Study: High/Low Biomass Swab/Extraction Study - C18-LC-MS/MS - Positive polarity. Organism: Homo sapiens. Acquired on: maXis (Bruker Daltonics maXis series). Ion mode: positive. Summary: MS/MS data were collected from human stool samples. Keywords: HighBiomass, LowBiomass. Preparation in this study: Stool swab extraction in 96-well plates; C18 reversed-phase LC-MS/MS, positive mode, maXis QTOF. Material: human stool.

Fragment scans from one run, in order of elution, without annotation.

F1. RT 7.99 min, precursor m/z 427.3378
n|ProductMz|rel_int %
1|149.130|29
2|178.160|36
3|180.185|29
4|204.060|37
5|215.060|37
6|229.249|29
7|267.976|31
8|270.249|32
9|288.143|31
10|301.235|34
11|324.182|29
12|362.927|33
13|385.223|31
14|386.238|29
15|408.397|33
16|425.229|39
17|425.286|35
18|427.340|100

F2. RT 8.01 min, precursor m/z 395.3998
n|ProductMz|rel_int %
1|98.981|43
2|107.967|50
3|111.113|44
4|116.973|39
5|136.089|49
6|151.015|54
7|183.046|45
8|203.022|50
9|210.227|68
10|227.207|41
11|254.104|42
12|310.991|48
13|329.964|55
14|349.308|45
15|353.789|44
16|367.214|58
17|393.204|100
18|393.383|48

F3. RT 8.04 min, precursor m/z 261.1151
n|ProductMz|rel_int %
1|80.946|43
2|109.106|72
3|119.055|46
4|123.060|67
5|137.063|69
6|139.077|100
7|141.162|89
8|147.112|74
9|165.097|46
10|172.098|67
11|175.086|61
12|178.082|83
13|183.106|64
14|187.817|46
15|202.108|47
16|218.152|68
17|219.123|71
18|242.200|57

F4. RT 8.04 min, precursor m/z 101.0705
n|ProductMz|rel_int %
1|98.008|34
2|101.071|100

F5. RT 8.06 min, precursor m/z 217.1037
n|ProductMz|rel_int %
1|83.083|3
2|90.973|12
3|113.956|3
4|137.081|12
5|158.079|6
6|161.027|10
7|164.148|15
8|176.096|11
9|176.125|7
10|185.129|14
11|189.108|11
12|201.241|9
13|215.229|7
14|217.105|100

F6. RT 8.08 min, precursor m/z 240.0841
n|ProductMz|rel_int %
1|85.099|47
2|87.042|41
3|95.085|38
4|97.097|29
5|109.106|39
6|111.017|24
7|123.115|37
8|123.939|31
9|158.081|36
10|159.083|30
11|172.096|100
12|173.095|39
13|180.065|36
14|180.139|26
15|195.120|31
16|195.170|33
17|213.067|38
18|240.087|69

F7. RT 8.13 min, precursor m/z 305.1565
n|ProductMz|rel_int %
1|105.067|31
2|149.099|14
3|180.099|22
4|200.999|31
5|201.089|5
6|218.111|20
7|225.126|25
8|238.074|13
9|244.162|31
10|244.877|34
11|247.091|9
12|264.143|34
13|290.185|31
14|303.135|22
15|305.155|100

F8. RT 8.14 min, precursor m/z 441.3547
n|ProductMz|rel_int %
1|97.101|20
2|115.082|22
3|155.054|23
4|164.926|16
5|172.098|22
6|186.112|24
7|212.093|19
8|224.059|18
9|257.758|18
10|259.168|18
11|287.125|24
12|329.227|18
13|345.221|24
14|376.323|17
15|417.240|24
16|437.501|16
17|439.237|26
18|441.358|100

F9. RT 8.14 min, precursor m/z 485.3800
n|ProductMz|rel_int %
1|111.119|23
2|122.961|20
3|148.047|23
4|172.097|45
5|238.965|21
6|247.157|21
7|251.124|25
8|254.110|37
9|255.103|22
10|262.156|22
11|282.134|21
12|304.997|28
13|309.087|27
14|327.221|25
15|348.984|22
16|441.277|23
17|483.391|48
18|485.376|100

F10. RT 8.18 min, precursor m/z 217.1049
n|ProductMz|rel_int %
1|80.947|16
2|114.069|15
3|116.071|12
4|116.970|15
5|124.085|20
6|146.022|19
7|148.980|15
8|150.110|16
9|175.197|17
10|202.131|14
11|217.104|100

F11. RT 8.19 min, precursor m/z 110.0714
n|ProductMz|rel_int %
1|98.010|33
2|99.016|27
3|110.074|100

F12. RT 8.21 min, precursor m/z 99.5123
n|ProductMz|rel_int %
1|99.054|100
2|99.093|86

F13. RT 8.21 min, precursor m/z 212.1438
n|ProductMz|rel_int %
1|83.090|29
2|110.078|29
3|117.013|3
4|127.084|37
5|128.965|25
6|130.082|28
7|135.101|30
8|149.061|55
9|151.106|26
10|163.054|10
11|166.018|4
12|168.040|34
13|169.093|32
14|194.127|31
15|212.141|100

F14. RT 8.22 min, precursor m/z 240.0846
n|ProductMz|rel_int %
1|85.118|29
2|95.084|33
3|109.100|33
4|139.081|22
5|153.163|36
6|155.066|29
7|157.131|33
8|158.081|66
9|167.052|8
10|172.099|100
11|183.111|17
12|201.067|26
13|207.111|13
14|240.081|45

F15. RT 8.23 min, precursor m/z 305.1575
n|ProductMz|rel_int %
1|137.130|10
2|151.089|16
3|156.891|9
4|184.815|8
5|184.890|13
6|189.089|7
7|191.117|11
8|212.986|16
9|229.198|9
10|239.134|12
11|247.245|11
12|262.833|16
13|267.020|10
14|290.273|11
15|303.239|11
16|305.156|100

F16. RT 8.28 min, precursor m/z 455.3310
n|ProductMz|rel_int %
1|158.081|22
2|172.090|16
3|184.888|22
4|187.035|19
5|202.114|15
6|218.970|24
7|224.068|18
8|227.078|16
9|268.116|22
10|284.107|20
11|319.172|16
12|350.345|18
13|360.197|20
14|386.164|16
15|395.392|19
16|396.140|26
17|413.261|35
18|455.335|100

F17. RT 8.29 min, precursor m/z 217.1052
n|ProductMz|rel_int %
1|92.906|13
2|133.932|12
3|145.067|16
4|158.079|28
5|158.124|23
6|172.095|21
7|175.111|28
8|195.020|29
9|200.119|30
10|217.104|100

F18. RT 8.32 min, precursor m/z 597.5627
n|ProductMz|rel_int %
1|99.068|8
2|117.037|6
3|171.131|7
4|175.018|6
5|215.094|7
6|312.293|8
7|317.876|8
8|345.282|6
9|365.127|6
10|373.302|6
11|424.201|6
12|429.170|7
13|480.127|6
14|553.422|7
15|561.072|7
16|579.558|8
17|580.558|6
18|597.563|100

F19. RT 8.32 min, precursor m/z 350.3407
n|ProductMz|rel_int %
1|151.098|47
2|165.087|33
3|170.191|19
4|227.204|34
5|239.109|27
6|278.110|41
7|281.143|33
8|292.295|42
9|304.240|42
10|305.254|36
11|308.259|36
12|308.339|37
13|321.306|35
14|332.210|32
15|333.302|30
16|334.173|23
17|347.137|19
18|350.337|100

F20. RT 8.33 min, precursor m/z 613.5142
n|ProductMz|rel_int %
1|89.073|7
2|133.087|5
3|167.129|6
4|227.024|5
5|227.195|5
6|233.131|5
7|283.283|5
8|297.276|5
9|307.140|6
10|311.295|5
11|329.243|100
12|330.245|11
13|427.158|5
14|494.253|5
15|514.227|6
16|551.202|6
17|563.410|6
18|613.515|10

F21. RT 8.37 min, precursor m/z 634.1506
n|ProductMz|rel_int %
1|99.084|17
2|167.093|17
3|175.131|18
4|186.123|18
5|215.153|20
6|215.821|24
7|222.099|18
8|226.045|30
9|286.002|24
10|309.280|21
11|329.241|17
12|359.123|21
13|371.123|17
14|373.104|33
15|375.103|21
16|449.132|18
17|632.451|21
18|634.149|100

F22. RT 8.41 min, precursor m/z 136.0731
n|ProductMz|rel_int %
1|95.062|26
2|120.044|22
3|136.075|100

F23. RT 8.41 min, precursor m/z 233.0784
n|ProductMz|rel_int %
1|87.041|13
2|116.983|12
3|147.071|24
4|152.937|16
5|172.097|100
6|173.100|58
7|173.163|5
8|174.106|19
9|176.111|13
10|186.120|12
11|191.103|11
12|191.136|15
13|193.059|21
14|204.117|14
15|233.080|99

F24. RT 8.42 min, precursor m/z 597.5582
n|ProductMz|rel_int %
1|117.035|23
2|127.129|37
3|134.086|24
4|137.107|30
5|166.092|22
6|172.098|23
7|222.965|22
8|239.106|24
9|297.280|25
10|311.356|28
11|335.141|29
12|365.137|28
13|436.130|27
14|439.225|25
15|484.397|25
16|544.854|26
17|558.081|22
18|597.557|100

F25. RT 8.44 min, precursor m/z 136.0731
n|ProductMz|rel_int %
1|119.059|39
2|136.073|100

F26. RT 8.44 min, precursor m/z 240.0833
n|ProductMz|rel_int %
1|87.045|69
2|123.117|38
3|158.080|71
4|159.088|42
5|163.073|99
6|172.098|86
7|173.100|60
8|177.107|73
9|179.116|52
10|181.058|33
11|194.185|50
12|196.105|45
13|197.083|49
14|198.064|66
15|222.129|39
16|222.152|46
17|240.087|100

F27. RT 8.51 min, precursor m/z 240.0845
n|ProductMz|rel_int %
1|81.071|52
2|87.047|38
3|90.954|34
4|91.113|31
5|105.035|42
6|151.111|35
7|152.149|25
8|158.084|29
9|163.070|37
10|172.097|78
11|173.103|45
12|177.110|34
13|181.083|39
14|183.073|21
15|198.218|36
16|205.195|22
17|213.936|42
18|240.081|100

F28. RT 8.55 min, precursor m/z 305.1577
n|ProductMz|rel_int %
1|108.082|23
2|128.160|2
3|162.925|26
4|184.893|18
5|199.165|22
6|219.173|42
7|220.067|26
8|226.111|13
9|233.170|21
10|243.116|19
11|249.139|25
12|258.147|31
13|264.101|27
14|280.853|18
15|285.281|28
16|303.141|18
17|303.236|10
18|305.154|100

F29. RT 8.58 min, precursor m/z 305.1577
n|ProductMz|rel_int %
1|100.088|17
2|133.056|6
3|201.210|20
4|204.111|18
5|208.148|17
6|208.185|1
7|215.124|11
8|232.085|18
9|238.105|10
10|246.891|10
11|248.146|13
12|263.158|11
13|264.078|13
14|291.158|11
15|303.136|14
16|305.158|100

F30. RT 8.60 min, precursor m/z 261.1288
n|ProductMz|rel_int %
1|175.147|8
2|192.099|7
3|204.072|5
4|204.236|1
5|217.017|3
6|220.127|2
7|231.119|6
8|234.907|12
9|242.147|10
10|244.150|8
11|255.996|10
12|259.117|6
13|261.129|100

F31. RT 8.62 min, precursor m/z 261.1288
n|ProductMz|rel_int %
1|80.951|13
2|100.040|11
3|101.059|11
4|176.124|14
5|177.102|9
6|184.097|10
7|184.885|10
8|186.117|12
9|201.171|7
10|203.101|15
11|205.870|7
12|210.994|16
13|215.048|10
14|219.105|9
15|221.108|11
16|245.083|10
17|245.182|7
18|261.128|100

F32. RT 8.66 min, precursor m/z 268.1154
n|ProductMz|rel_int %
1|81.065|8
2|85.062|9
3|87.044|8
4|101.062|24
5|113.079|6
6|126.091|6
7|151.074|6
8|170.793|7
9|172.097|21
10|175.147|6
11|186.113|46
12|187.113|12
13|190.110|6
14|194.076|7
15|197.125|9
16|249.118|10
17|249.140|6
18|268.116|100

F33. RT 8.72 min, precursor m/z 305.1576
n|ProductMz|rel_int %
1|136.071|11
2|161.131|8
3|163.161|11
4|170.077|8
5|178.847|16
6|222.111|4
7|235.105|6
8|238.087|8
9|241.962|10
10|244.187|11
11|248.114|6
12|255.939|14
13|258.097|15
14|260.270|17
15|286.135|10
16|303.153|7
17|303.187|10
18|305.157|100

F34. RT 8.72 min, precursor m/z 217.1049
n|ProductMz|rel_int %
1|80.958|15
2|86.061|17
3|124.090|9
4|141.931|7
5|145.082|8
6|158.082|18
7|158.116|14
8|173.103|10
9|190.118|8
10|200.073|11
11|201.095|13
12|201.117|12
13|207.093|3
14|217.104|100

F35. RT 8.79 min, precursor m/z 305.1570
n|ProductMz|rel_int %
1|80.947|16
2|157.854|11
3|163.916|13
4|167.054|11
5|167.093|10
6|172.095|13
7|206.122|9
8|207.119|12
9|219.087|12
10|219.179|10
11|240.122|13
12|243.141|11
13|244.853|11
14|262.839|11
15|263.220|10
16|282.869|11
17|303.135|12
18|305.158|100

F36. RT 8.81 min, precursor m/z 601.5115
n|ProductMz|rel_int %
1|98.985|20
2|115.077|14
3|133.982|14
4|158.970|15
5|217.076|16
6|261.101|14
7|320.267|14
8|337.105|30
9|365.009|14
10|387.282|14
11|389.253|15
12|418.963|15
13|529.226|15
14|546.438|13
15|557.475|17
16|570.915|17
17|599.420|20
18|601.515|100

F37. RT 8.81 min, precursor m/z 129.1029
n|ProductMz|rel_int %
1|85.037|87
2|101.069|100
3|129.104|73

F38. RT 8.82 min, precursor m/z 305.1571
n|ProductMz|rel_int %
1|91.049|12
2|107.969|12
3|124.045|12
4|151.030|12
5|153.863|9
6|227.132|18
7|233.234|12
8|260.119|13
9|265.155|23
10|288.109|10
11|301.904|10
12|303.149|9
13|303.250|8
14|305.158|100

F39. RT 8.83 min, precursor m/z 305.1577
n|ProductMz|rel_int %
1|132.988|6
2|133.100|8
3|203.184|8
4|207.113|12
5|209.864|1
6|233.100|10
7|245.129|7
8|248.114|8
9|275.125|9
10|285.806|5
11|303.143|6
12|303.243|10
13|305.157|100

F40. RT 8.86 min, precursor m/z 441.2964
n|ProductMz|rel_int %
1|123.005|70
2|136.089|84
3|166.049|86
4|175.005|70
5|184.888|85
6|189.015|62
7|196.144|66
8|206.893|63
9|240.091|66
10|244.156|56
11|254.100|66
12|265.265|58
13|268.123|67
14|270.044|77
15|319.190|64
16|385.102|88
17|396.334|100
18|439.196|62

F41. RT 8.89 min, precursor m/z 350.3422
n|ProductMz|rel_int %
1|95.086|19
2|100.078|22
3|101.059|19
4|125.082|19
5|149.996|16
6|171.131|21
7|212.128|19
8|251.136|26
9|266.290|23
10|277.064|18
11|289.072|16
12|291.188|18
13|293.119|19
14|305.112|17
15|332.845|18
16|333.292|18
17|348.138|23
18|350.343|100

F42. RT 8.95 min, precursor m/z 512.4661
n|ProductMz|rel_int %
1|116.035|18
2|123.113|25
3|124.110|20
4|140.148|43
5|146.118|44
6|186.107|20
7|190.993|21
8|194.077|23
9|196.007|26
10|390.136|22
11|408.381|20
12|425.410|19
13|446.807|19
14|453.210|20
15|470.384|19
16|509.320|24
17|510.397|25
18|512.468|100

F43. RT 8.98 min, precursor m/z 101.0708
n|ProductMz|rel_int %
1|101.035|51
2|101.072|100
3|101.139|25
4|101.461|20
5|101.485|15

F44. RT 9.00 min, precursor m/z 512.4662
n|ProductMz|rel_int %
1|121.098|21
2|123.117|24
3|124.121|27
4|125.117|37
5|132.990|26
6|174.125|26
7|175.036|23
8|222.129|24
9|241.248|33
10|320.203|24
11|385.180|21
12|434.297|26
13|450.209|21
14|456.398|24
15|469.377|46
16|510.312|22
17|510.568|22
18|512.466|100

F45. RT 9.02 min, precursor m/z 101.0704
n|ProductMz|rel_int %
1|76.098|35
2|101.069|100

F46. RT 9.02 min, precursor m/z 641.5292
n|ProductMz|rel_int %
1|101.065|9
2|117.093|10
3|121.011|10
4|162.910|11
5|177.110|12
6|226.946|11
7|256.021|10
8|264.236|10
9|299.154|10
10|302.250|13
11|307.185|11
12|311.300|10
13|408.253|11
14|521.329|10
15|570.782|10
16|624.814|17
17|639.505|12
18|641.533|100

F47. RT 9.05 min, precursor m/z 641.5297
n|ProductMz|rel_int %
1|99.044|8
2|107.084|10
3|158.985|8
4|163.151|8
5|187.117|7
6|193.140|12
7|232.912|8
8|284.811|8
9|315.969|7
10|355.271|10
11|546.874|8
12|555.917|10
13|606.967|8
14|622.157|8
15|639.411|12
16|639.525|11
17|639.675|8
18|641.532|100

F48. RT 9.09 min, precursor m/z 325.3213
n|ProductMz|rel_int %
1|90.974|100
2|129.105|62
3|156.063|47
4|158.962|8
5|161.108|52
6|163.080|61
7|184.199|57
8|201.128|16
9|221.862|56
10|266.890|44
11|278.094|56
12|282.280|46
13|284.295|22
14|307.133|38
15|308.105|52
16|308.304|54
17|323.218|44
18|325.319|75

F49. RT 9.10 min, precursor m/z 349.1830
n|ProductMz|rel_int %
1|109.102|29
2|123.119|25
3|146.914|23
4|149.133|29
5|204.094|24
6|210.178|22
7|213.047|22
8|215.062|22
9|219.217|20
10|239.091|21
11|253.116|25
12|254.145|22
13|304.261|23
14|309.150|24
15|316.312|28
16|347.189|27
17|347.334|24
18|349.182|100

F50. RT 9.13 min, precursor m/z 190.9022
n|ProductMz|rel_int %
1|82.945|23
2|87.047|100
3|95.088|33
4|122.094|30
5|130.090|26
6|132.088|34
7|148.095|44
8|149.089|35
9|150.084|43
10|151.116|8
11|168.086|36
12|174.073|31
13|175.100|34
14|190.904|39

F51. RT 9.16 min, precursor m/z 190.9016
n|ProductMz|rel_int %
1|87.049|42
2|92.963|49
3|108.062|64
4|109.079|47
5|119.089|40
6|130.085|42
7|131.089|100
8|149.084|44
9|152.107|21
10|162.076|33
11|162.108|55
12|173.106|26
13|174.099|27
14|175.084|52
15|175.150|48

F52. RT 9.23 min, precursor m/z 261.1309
n|ProductMz|rel_int %
1|122.056|6
2|123.939|6
3|125.028|7
4|131.094|11
5|138.098|5
6|186.108|7
7|189.146|8
8|195.145|6
9|198.103|6
10|203.065|6
11|203.124|7
12|217.088|5
13|218.141|6
14|224.128|5
15|244.990|6
16|254.773|6
17|259.144|7
18|261.132|100

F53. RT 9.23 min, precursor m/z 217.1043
n|ProductMz|rel_int %
1|80.950|23
2|101.057|10
3|148.977|9
4|158.083|12
5|172.092|13
6|177.139|13
7|198.109|8
8|199.115|13
9|217.104|100

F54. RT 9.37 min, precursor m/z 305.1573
n|ProductMz|rel_int %
1|113.058|16
2|180.099|16
3|213.093|15
4|213.250|13
5|218.182|15
6|229.198|15
7|247.995|2
8|259.168|12
9|284.050|13
10|288.204|12
11|303.135|17
12|303.187|15
13|303.246|6
14|305.155|100

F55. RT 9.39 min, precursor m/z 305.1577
n|ProductMz|rel_int %
1|107.068|11
2|107.965|10
3|131.942|1
4|138.908|9
5|164.910|12
6|185.887|11
7|189.920|1
8|209.130|7
9|213.093|8
10|222.078|11
11|249.133|12
12|262.836|11
13|303.104|9
14|303.144|10
15|305.156|100

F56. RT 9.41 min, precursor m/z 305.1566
n|ProductMz|rel_int %
1|80.948|9
2|119.044|10
3|120.144|12
4|136.010|11
5|162.999|12
6|207.119|14
7|234.176|11
8|246.180|7
9|260.158|11
10|303.145|15
11|305.160|100

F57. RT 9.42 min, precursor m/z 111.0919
n|ProductMz|rel_int %
1|110.071|62
2|110.093|17
3|111.048|15
4|111.066|40
5|111.091|100

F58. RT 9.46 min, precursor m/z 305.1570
n|ProductMz|rel_int %
1|137.077|8
2|158.975|2
3|184.207|9
4|185.091|9
5|212.209|14
6|217.079|9
7|245.787|9
8|246.155|10
9|269.864|6
10|287.128|10
11|289.278|6
12|303.134|10
13|305.157|100

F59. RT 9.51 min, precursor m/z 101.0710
n|ProductMz|rel_int %
1|100.074|42
2|100.120|40
3|101.072|100
4|101.095|24
5|101.109|17

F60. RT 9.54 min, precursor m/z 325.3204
n|ProductMz|rel_int %
1|90.972|40
2|120.866|8
3|158.966|20
4|172.100|27
5|186.215|37
6|205.220|44
7|208.897|20
8|209.118|30
9|232.009|32
10|250.157|30
11|253.188|15
12|268.083|44
13|276.154|35
14|285.284|28
15|285.751|16
16|309.149|36
17|323.301|27
18|325.319|100
